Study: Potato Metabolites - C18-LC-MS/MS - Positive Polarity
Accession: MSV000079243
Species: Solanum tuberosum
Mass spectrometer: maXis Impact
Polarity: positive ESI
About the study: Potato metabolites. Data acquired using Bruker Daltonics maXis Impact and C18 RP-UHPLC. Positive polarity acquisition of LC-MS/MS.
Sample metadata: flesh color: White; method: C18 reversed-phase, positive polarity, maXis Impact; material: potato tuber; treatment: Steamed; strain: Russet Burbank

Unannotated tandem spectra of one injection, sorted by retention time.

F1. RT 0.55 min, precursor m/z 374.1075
(91.0543, 44), (95.0481, 23)
(119.0493, 161), (120.0525, 21)
(121.0661, 20), (123.0441, 356)
(124.0468, 30), (136.0755, 999)
(137.0788, 90), (147.0443, 213)
(148.0485, 29), (165.0545, 833)
(166.0573, 94), (182.0812, 760)
(183.0845, 58)

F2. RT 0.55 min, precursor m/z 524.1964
(103.0639, 21), (108.0536, 23)
(118.0661, 21), (119.0514, 88)
(121.0708, 25), (123.0440, 112)
(124.0486, 32), (136.0751, 637)
(137.0782, 85), (147.0423, 174)
(148.0432, 20), (149.0325, 26)
(165.0547, 999), (166.0589, 137)
(166.1022, 41), (167.0657, 40)
(179.0478, 22), (182.0807, 899)
(183.0852, 77), (184.0762, 20)
(193.0699, 26), (198.0554, 22)
(212.1140, 27), (291.0935, 30)

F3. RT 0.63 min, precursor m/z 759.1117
(121.0648, 369), (122.0670, 37)
(138.0910, 165), (540.0109, 32)
(622.0283, 999), (623.0304, 165)

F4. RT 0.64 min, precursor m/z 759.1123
(121.0643, 372), (122.0689, 40)
(138.0911, 142), (540.0046, 41)
(622.0278, 999), (623.0308, 151)
(624.0335, 36)

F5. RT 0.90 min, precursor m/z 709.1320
(86.0979, 67), (88.1120, 43)
(125.9875, 39), (130.0504, 48)
(136.0637, 53), (136.0799, 58)
(156.0447, 51), (209.0122, 40)
(220.8282, 39), (269.9409, 43)
(278.1099, 41), (289.9720, 41)
(317.0395, 46), (362.0167, 39)
(364.0738, 44), (380.9982, 39)
(381.0776, 55), (382.0067, 60)
(393.9813, 42), (395.9786, 40)
(401.9535, 73), (432.2068, 39)
(470.7513, 62), (475.9969, 79)
(477.9776, 71), (496.0413, 40)
(508.1910, 40), (512.1296, 40)
(539.1785, 54), (540.0046, 93)
(558.0143, 50), (558.0533, 51)
(575.7777, 50), (622.0280, 999)
(623.0291, 294), (624.0305, 104)

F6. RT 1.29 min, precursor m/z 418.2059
(103.0555, 40), (107.0495, 22)
(120.0809, 999), (121.0841, 165)
(131.0474, 77), (149.0610, 61)
(166.0861, 572), (167.0885, 59)

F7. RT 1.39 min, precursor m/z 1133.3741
(152.0563, 683), (153.0577, 37)
(284.0986, 999), (285.1016, 86)
(567.1904, 101)

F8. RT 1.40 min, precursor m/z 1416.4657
(112.0710, 22), (152.0572, 225)
(153.0588, 50), (284.0984, 999)
(284.1763, 27), (285.1027, 135)
(286.1060, 53), (286.1859, 27)
(287.1217, 20), (306.0450, 20)
(306.0789, 23), (322.0488, 36)
(567.1880, 237), (568.1924, 93)
(589.1682, 29), (589.2054, 25)

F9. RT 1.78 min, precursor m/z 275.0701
(84.0838, 21), (94.0396, 46)
(95.0229, 92), (97.0281, 114)
(111.0524, 21), (112.0507, 999)
(113.0526, 117), (166.0564, 25)

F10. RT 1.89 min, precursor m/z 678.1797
(86.0650, 84), (127.0679, 89)
(130.0468, 107), (135.0410, 102)
(149.0051, 143), (163.0381, 175)
(172.0511, 99), (177.0321, 593)
(178.0435, 97), (179.0467, 89)
(185.0381, 93), (189.0294, 114)
(192.9933, 134), (203.0155, 153)
(204.0867, 188), (218.0290, 124)
(231.0410, 140), (236.0381, 797)
(237.0436, 124), (306.0721, 122)
(321.0520, 278), (339.0622, 999)
(340.0656, 125), (341.0646, 88)
(355.1031, 102), (393.0767, 97)
(405.0850, 93), (428.1003, 99)
(429.0990, 88), (531.1264, 565)
(532.1247, 125), (533.1266, 99)
(585.1359, 233), (586.1331, 110)
(622.0277, 97), (660.1599, 157)

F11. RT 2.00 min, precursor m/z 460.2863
(113.0681, 106), (114.0775, 85)
(115.0865, 215), (119.0794, 109)
(125.0682, 97), (129.1042, 93)
(136.0514, 99), (138.0649, 94)
(140.0834, 111), (156.0669, 72)
(179.1300, 101), (197.1064, 278)
(199.1120, 118), (203.1366, 113)
(214.1314, 79), (216.1337, 137)
(223.1192, 95), (225.1660, 122)
(241.1280, 690), (242.1320, 141)
(244.1654, 83), (258.1531, 214)
(271.1733, 105), (276.1654, 102)
(310.1837, 87), (329.2099, 103)
(342.2100, 189), (343.2091, 86)
(354.2186, 82), (355.2109, 78)
(359.2370, 83), (365.1138, 72)
(389.2451, 142), (416.2639, 179)
(456.9860, 86), (460.2867, 999)

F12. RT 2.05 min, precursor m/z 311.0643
(81.0329, 41), (94.0380, 91)
(95.0238, 132), (112.0509, 878)
(113.0523, 42), (118.0702, 46)
(118.9751, 34), (119.0355, 92)
(121.0619, 69), (121.0816, 62)
(135.0404, 48), (135.8921, 35)
(136.0606, 999), (137.0611, 130)
(138.0352, 38), (152.1057, 33)
(153.0094, 33), (154.0935, 34)
(155.0873, 40), (157.1020, 33)
(161.1022, 54), (162.0247, 35)
(177.0154, 34), (180.0907, 54)
(183.0176, 49), (185.0406, 40)
(197.0183, 52), (201.0041, 39)
(204.0914, 36), (215.0515, 51)
(223.1091, 39), (243.0079, 50)
(251.2502, 44), (264.1055, 38)
(274.0266, 34), (288.2004, 50)

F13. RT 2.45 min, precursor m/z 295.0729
(84.0796, 35), (85.0223, 23)
(94.0427, 37), (95.0253, 145)
(96.0276, 28), (97.0295, 317)
(98.0312, 44), (109.0499, 43)
(110.0353, 123), (111.0385, 31)
(112.0505, 651), (112.0770, 48)
(113.0565, 86), (114.0562, 32)
(114.9711, 26), (115.0436, 32)
(116.9861, 27), (120.0769, 23)
(134.0476, 59), (135.0296, 246)
(147.0334, 30), (152.0566, 999)
(152.0960, 22), (153.0585, 56)
(154.1677, 29), (154.1973, 25)
(165.8767, 25), (166.0745, 22)
(169.1010, 45), (184.9931, 31)
(192.1068, 22), (195.0114, 30)
(195.0753, 26), (200.0498, 21)
(237.1302, 27), (247.1449, 22)

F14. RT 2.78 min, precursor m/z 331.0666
(84.0771, 98), (93.0344, 134)
(112.0836, 93), (115.0565, 139)
(119.0350, 77), (123.0478, 86)
(125.0599, 193), (133.0721, 107)
(133.0975, 120), (134.0405, 89)
(135.0270, 129), (136.0609, 672)
(137.0635, 116), (140.9875, 109)
(142.0685, 93), (149.0633, 95)
(151.0396, 263), (152.0572, 999)
(160.0995, 154), (161.0545, 107)
(168.9770, 100), (169.0492, 238)
(170.0565, 202), (171.0069, 107)
(176.0725, 107), (197.0549, 77)
(215.1189, 77), (217.0508, 95)
(222.0800, 86), (225.2171, 93)
(232.0597, 79), (238.0528, 91)
(246.1582, 102), (250.1109, 82)
(287.0981, 98), (329.1046, 79)

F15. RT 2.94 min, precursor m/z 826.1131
(146.0593, 36), (188.0692, 463)
(189.0730, 53), (205.0954, 226)
(206.0988, 22), (540.0009, 20)
(622.0251, 999), (623.0264, 164)
(624.0262, 26)

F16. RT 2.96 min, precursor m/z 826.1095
(146.0586, 22), (188.0681, 479)
(189.0707, 52), (205.0944, 222)
(206.0972, 31), (540.0007, 21)
(622.0214, 999), (623.0235, 156)
(624.0236, 35)

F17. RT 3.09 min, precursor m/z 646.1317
(72.0856, 93), (81.0366, 60)
(112.0499, 84), (136.0621, 999)
(136.0934, 69), (137.0637, 106)
(152.0592, 70), (161.0557, 50)
(171.0588, 87), (188.0653, 59)
(205.0953, 64), (206.0906, 50)
(216.0890, 533), (217.0874, 130)
(221.9852, 42), (227.0755, 51)
(233.0664, 70), (234.0976, 83)
(237.7767, 50), (243.0609, 56)
(245.7715, 49), (305.0786, 49)
(312.0675, 47), (314.0584, 69)
(332.0759, 155), (332.9936, 51)
(334.0914, 47), (337.0369, 68)
(341.6813, 45), (370.0107, 52)
(395.0774, 46), (398.9163, 46)
(414.1215, 69), (468.7847, 43)
(469.1071, 43), (492.0647, 134)

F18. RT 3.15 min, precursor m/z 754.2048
(86.1001, 65), (95.0190, 67)
(97.0337, 99), (112.0497, 999)
(113.0486, 149), (136.0774, 75)
(147.0817, 85), (156.0747, 58)
(181.0611, 94), (188.0714, 200)
(189.0710, 99), (195.0060, 70)
(205.0947, 58), (207.1682, 58)
(227.0790, 100), (244.0934, 90)
(263.0600, 75), (309.0332, 72)
(323.0972, 89), (352.9458, 62)
(421.0778, 53), (438.0908, 67)
(472.0062, 65), (482.0628, 90)
(485.0888, 97), (486.1104, 77)
(487.0884, 84), (511.2756, 90)
(532.1177, 65), (550.1214, 324)
(551.1308, 120), (602.0646, 53)
(622.0182, 104), (693.6712, 63)
(705.9741, 99), (707.1686, 72)

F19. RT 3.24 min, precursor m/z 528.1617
(100.0198, 54), (105.0264, 37)
(112.0479, 41), (132.0800, 35)
(136.1102, 78), (142.0685, 79)
(144.0771, 34), (145.0803, 38)
(146.0589, 144), (147.0748, 38)
(151.0337, 36), (159.0904, 123)
(160.0970, 35), (177.8738, 37)
(188.0704, 999), (189.0733, 114)
(192.1097, 43), (205.0987, 198)
(206.0979, 69), (207.1052, 44)
(215.0285, 44), (221.9971, 46)
(229.1280, 36), (243.1850, 40)
(256.1307, 38), (259.0699, 35)
(260.0553, 43), (266.0709, 42)
(267.1118, 39), (288.0591, 35)
(316.1129, 36), (324.1636, 45)
(365.0005, 54), (385.1575, 39)
(464.2797, 41), (474.9222, 42)

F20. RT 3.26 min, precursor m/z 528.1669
(118.0748, 54), (130.0483, 46)
(132.0810, 156), (132.1039, 47)
(143.0656, 46), (144.0448, 53)
(146.0609, 213), (147.0606, 60)
(156.0299, 47), (159.0909, 50)
(164.0637, 40), (186.0349, 57)
(188.0698, 999), (189.0734, 122)
(190.0347, 40), (194.0963, 53)
(198.0135, 47), (203.2235, 62)
(205.0995, 198), (206.1005, 93)
(215.0198, 42), (218.1126, 57)
(221.0975, 42), (224.0401, 65)
(235.9378, 52), (245.1237, 53)
(249.0995, 70), (254.0412, 41)
(260.0812, 54), (265.8440, 46)
(273.1588, 47), (276.0616, 41)
(317.1391, 40), (342.1448, 50)
(395.1646, 41), (407.2636, 50)

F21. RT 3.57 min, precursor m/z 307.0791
(97.0299, 77), (110.0343, 76)
(110.0681, 22), (119.0359, 57)
(129.0993, 22), (130.1050, 27)
(135.0300, 429), (136.0328, 35)
(136.0617, 935), (136.0916, 25)
(137.0621, 76), (138.0752, 23)
(152.0564, 999), (153.0409, 103)

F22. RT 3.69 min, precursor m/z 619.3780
(125.9896, 67), (163.0399, 100)
(229.9188, 44), (245.9359, 76)
(248.9820, 49), (254.9188, 42)
(269.9348, 50), (287.9487, 62)
(289.9403, 116), (290.9277, 42)
(291.9349, 72), (292.9261, 44)
(329.9538, 63), (331.9531, 207)
(349.9612, 50), (351.9606, 95)
(352.9433, 52), (354.9376, 39)
(371.9649, 62), (373.9615, 59)
(393.9681, 259), (395.9683, 39)
(411.9851, 39), (413.9751, 125)
(415.9727, 126), (416.9633, 51)
(455.9863, 226), (457.9805, 81)
(475.9945, 218), (477.9868, 385)
(478.9855, 56), (494.0078, 44)
(540.0063, 999), (541.0072, 98)
(558.0150, 349), (619.3859, 38)

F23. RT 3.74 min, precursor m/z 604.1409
(97.0322, 86), (110.0689, 78)
(116.0744, 135), (117.0357, 94)
(129.1037, 110), (142.0811, 97)
(143.1252, 78), (152.0566, 999)
(163.0395, 139), (168.1227, 69)
(169.0986, 76), (170.0854, 93)
(171.0812, 78), (177.0535, 113)
(188.0931, 98), (194.1012, 122)
(217.1215, 95), (227.0630, 148)
(248.0870, 78), (248.1621, 98)
(255.1422, 80), (267.0699, 101)
(275.0748, 69), (299.1141, 103)
(301.1257, 98), (308.1218, 80)
(340.4111, 87), (341.7221, 71)
(343.1690, 76), (364.7272, 80)
(371.2048, 69), (379.7528, 107)
(395.2003, 79), (460.3426, 84)
(511.7961, 84), (560.3583, 79)

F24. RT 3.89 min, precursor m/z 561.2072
(129.1023, 27), (144.0804, 999)
(145.0837, 122), (171.0911, 42)
(188.0686, 70), (217.0968, 625)
(218.0995, 104), (219.1017, 21)

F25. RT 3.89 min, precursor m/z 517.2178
(86.0961, 24), (131.1188, 33)
(144.0807, 999), (145.0838, 106)
(150.0576, 26), (167.0837, 37)
(171.0907, 31), (173.1088, 27)
(217.0972, 750), (218.0992, 117)
(219.1034, 22), (242.1521, 31)
(260.1053, 59), (261.0913, 57)
(278.1155, 29), (515.3310, 29)

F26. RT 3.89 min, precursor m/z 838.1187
(144.0795, 258), (145.0820, 21)
(167.0955, 27), (217.0972, 252)
(218.0981, 60), (293.1793, 21)
(531.3035, 33), (622.0286, 999)
(623.0324, 126), (624.0457, 29)

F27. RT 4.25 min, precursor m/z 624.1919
(85.0279, 20), (124.0384, 29)
(145.0276, 64), (145.0492, 39)
(177.0544, 320), (178.0573, 35)
(289.9403, 24), (321.0973, 23)
(331.9538, 23), (351.9593, 22)
(393.9687, 44), (413.9756, 33)
(415.9701, 24), (455.9862, 31)
(475.9925, 54), (477.9900, 75)
(540.0056, 173), (541.0072, 23)
(558.0132, 54), (622.0284, 999)

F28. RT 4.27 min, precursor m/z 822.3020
(125.0593, 127), (142.0862, 439)
(143.0911, 46), (145.0282, 54)
(160.0968, 753), (161.0995, 82)
(177.0547, 999), (178.0583, 115)
(195.0642, 31), (286.1286, 25)
(304.1375, 38), (321.0955, 62)
(322.1489, 193), (323.1497, 25)
(339.1071, 179), (340.1104, 42)
(822.3040, 121)

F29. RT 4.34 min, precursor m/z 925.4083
(120.0821, 469), (136.0727, 84)
(165.1000, 149), (177.0521, 111)
(177.1024, 80), (200.1438, 143)
(222.1179, 88), (228.1305, 85)
(229.1176, 285), (242.0854, 121)
(247.1284, 370), (248.1384, 119)
(258.1079, 95), (259.1082, 88)
(260.1147, 95), (276.1339, 999)
(277.1364, 201), (277.2148, 126)
(279.1169, 99), (299.1783, 141)
(315.1944, 80), (357.1783, 144)
(375.1829, 80), (388.1386, 85)
(405.1735, 330), (406.1753, 195)
(504.2351, 88), (505.2266, 138)
(522.2526, 800), (522.3264, 84)
(523.2535, 422), (524.2575, 108)
(795.8544, 86), (817.8721, 90)
(922.0057, 85), (923.5530, 81)

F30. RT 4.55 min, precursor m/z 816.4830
(104.0574, 77), (129.1000, 112)
(136.0735, 151), (147.0419, 79)
(147.0731, 81), (169.1469, 75)
(187.1070, 100), (197.0930, 74)
(197.1229, 86), (201.1203, 96)
(212.1041, 104), (240.0950, 119)
(260.1943, 99), (341.1408, 380)
(342.1370, 82), (359.1590, 400)
(359.2648, 99), (360.1434, 103)
(397.6589, 79), (416.2328, 81)
(440.2126, 391), (441.2220, 153)
(443.2877, 77), (458.2243, 117)
(459.2197, 86), (461.1250, 161)
(506.5632, 86), (539.2701, 133)
(557.2922, 201), (558.2858, 79)
(559.3869, 74), (595.3901, 88)
(812.7525, 86), (813.4430, 75)
(814.3683, 280), (816.4796, 999)

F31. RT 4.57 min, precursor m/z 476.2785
(84.0818, 183), (110.0685, 155)
(115.0876, 196), (120.0780, 227)
(123.0438, 312), (129.1019, 631)
(132.1004, 132), (136.0776, 208)
(143.0348, 157), (147.0454, 143)
(147.0759, 283), (152.0694, 134)
(157.0980, 225), (159.0843, 138)
(163.0402, 179), (169.1323, 261)
(170.1339, 127), (177.0526, 228)
(185.0941, 152), (189.0886, 183)
(197.1289, 374), (201.1232, 140)
(215.1397, 127), (216.1410, 135)
(222.1118, 999), (223.1153, 160)
(224.1111, 231), (226.1557, 130)
(231.1149, 171), (236.1236, 166)
(254.1545, 130), (310.2087, 140)
(443.2483, 180), (456.2436, 162)
(473.2414, 199), (474.2606, 306)

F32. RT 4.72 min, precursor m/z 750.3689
(104.0527, 216), (129.1014, 129)
(159.0751, 143), (187.0720, 400)
(187.1432, 999), (201.1218, 191)
(203.1207, 253), (215.1387, 544)
(222.1083, 136), (231.1132, 195)
(261.0909, 163), (272.1592, 399)
(300.1552, 176), (301.1582, 154)
(318.1104, 845), (319.1118, 295)
(332.1638, 126), (350.1714, 150)
(355.1932, 148), (373.2069, 186)
(383.1905, 371), (389.1842, 192)
(401.2029, 777), (417.1788, 203)
(456.2432, 166), (504.2530, 148)
(514.2310, 359), (515.2346, 139)
(532.2411, 537), (603.3148, 150)
(613.3025, 278), (614.3057, 129)
(631.3087, 572), (632.3022, 166)
(747.4321, 134), (750.3716, 456)

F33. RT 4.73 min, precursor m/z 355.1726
(84.0869, 86), (86.0946, 61)
(91.0541, 66), (97.0802, 53)
(98.0667, 79), (109.0924, 64)
(117.0732, 58), (118.0359, 58)
(119.0560, 59), (120.0806, 77)
(123.0459, 86), (130.0900, 151)
(132.0783, 95), (135.0415, 57)
(136.0758, 140), (143.1169, 56)
(145.0265, 90), (147.1107, 54)
(148.0645, 55), (152.1451, 58)
(157.1004, 55), (159.0952, 58)
(160.0934, 71), (163.0396, 158)
(177.0542, 65), (183.1509, 91)
(184.1521, 69), (185.0990, 73)
(187.1465, 66), (192.0978, 99)
(197.0940, 64), (202.0432, 58)
(222.1145, 119), (262.0645, 70)
(351.1403, 77), (355.1718, 999)

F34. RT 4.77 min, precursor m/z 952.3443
(129.0551, 32), (142.0868, 72)
(145.0286, 55), (147.0439, 282)
(148.0456, 34), (160.0964, 82)
(177.0548, 999), (178.0580, 126)
(195.0634, 36), (226.1557, 28)
(250.1061, 35), (309.0963, 53)
(321.0949, 51), (323.1141, 22)
(339.1077, 222), (340.1094, 37)
(341.1168, 23), (468.1871, 68)
(485.1647, 247), (486.1686, 63)
(952.3416, 84)

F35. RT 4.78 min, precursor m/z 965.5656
(129.1001, 51), (169.1339, 30)
(177.0567, 32), (197.1270, 73)
(204.0891, 17), (226.1541, 528)
(227.1577, 54), (284.1600, 18)
(296.1248, 40), (297.1288, 17)
(314.1337, 41), (317.0673, 19)
(325.2176, 19), (328.2222, 223)
(329.2277, 43), (367.1962, 28)
(385.2072, 21), (395.1909, 24)
(413.2010, 27), (422.2784, 57)
(456.3168, 16), (510.2524, 24)
(518.8029, 16), (553.3691, 296)
(554.3756, 101), (555.3810, 27)
(638.3436, 42), (639.3533, 30)
(749.4955, 47), (752.8983, 19)
(834.4830, 16), (836.5281, 19)
(947.5495, 70), (948.5627, 59)
(949.5502, 24), (965.5675, 999)

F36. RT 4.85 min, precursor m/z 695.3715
(112.1123, 18), (123.0436, 25)
(165.0549, 29), (221.1284, 54)
(222.1140, 584), (223.1161, 138)
(224.1178, 12), (236.1281, 30)
(293.1873, 420), (294.1893, 78)
(457.2332, 88), (458.2360, 24)
(474.2595, 50), (475.2629, 12)
(513.3076, 56), (514.3066, 19)
(531.3177, 104), (532.3210, 27)
(677.3544, 20), (678.3406, 29)
(679.3431, 12), (695.3690, 999)

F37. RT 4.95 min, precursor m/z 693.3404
(123.0419, 17), (163.0370, 120)
(220.0936, 87), (221.1257, 52)
(222.1102, 700), (223.1122, 71)
(291.1646, 19), (293.1821, 823)
(294.1847, 144), (455.2122, 39)
(457.2267, 24), (513.2990, 58)
(531.3101, 260), (532.3146, 97)
(691.3247, 23), (693.3405, 999)

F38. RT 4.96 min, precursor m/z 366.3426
(84.0417, 36), (84.1016, 35)
(86.0964, 43), (99.0802, 38)
(100.1104, 999), (100.1309, 87)
(101.1146, 49), (102.1194, 54)
(103.0512, 45), (110.0685, 45)
(112.0760, 38), (120.0780, 105)
(123.0450, 53), (123.1183, 45)
(124.1128, 49), (125.0327, 40)
(126.1251, 170), (127.1311, 38)
(133.1013, 35), (136.0784, 38)
(142.1240, 40), (153.0986, 34)
(167.0600, 39), (170.9970, 34)
(173.1243, 215), (177.1670, 34)
(182.1130, 38), (184.0393, 35)
(192.0743, 43), (207.1141, 57)
(213.0972, 35), (216.2386, 46)
(276.2259, 54), (321.2827, 86)
(323.1081, 36), (366.3443, 420)

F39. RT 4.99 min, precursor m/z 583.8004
(100.0796, 23), (112.1100, 42)
(123.0421, 117), (129.1006, 53)
(136.0730, 34), (163.0384, 29)
(165.0535, 116), (221.1027, 61)
(221.1245, 37), (222.1105, 999)
(223.1140, 138), (236.1254, 69)
(257.1413, 25), (292.1771, 24)
(293.1831, 134), (294.1881, 39)
(310.2082, 27), (347.1756, 65)
(347.6755, 30), (367.2017, 24)
(382.7111, 137), (383.2138, 48)
(383.7065, 23), (441.2017, 38)
(457.2277, 30), (457.7265, 78)
(458.2260, 113), (464.7351, 23)
(472.2415, 40), (492.7745, 34)
(501.7770, 33), (529.2896, 25)
(543.3143, 34), (575.2899, 22)
(575.7911, 26), (583.8001, 582)

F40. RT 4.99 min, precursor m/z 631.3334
(120.0803, 233), (129.1007, 999)
(130.0485, 288), (147.0744, 424)
(183.1464, 270), (185.1624, 140)
(187.1043, 270), (195.1110, 128)
(196.1309, 176), (200.1371, 155)
(207.1109, 146), (215.1014, 220)
(246.1415, 107), (263.1729, 148)
(273.1512, 107), (276.1690, 319)
(284.1215, 187), (293.1828, 197)
(302.1327, 178), (303.1661, 164)
(311.1945, 126), (313.1436, 106)
(321.1805, 188), (326.1669, 392)
(356.2206, 112), (363.1993, 108)
(364.6808, 117), (388.6919, 117)
(415.7359, 130), (430.7424, 140)
(487.2468, 108), (491.2568, 184)
(502.2945, 170), (503.2952, 121)
(570.3165, 199), (590.3225, 201)
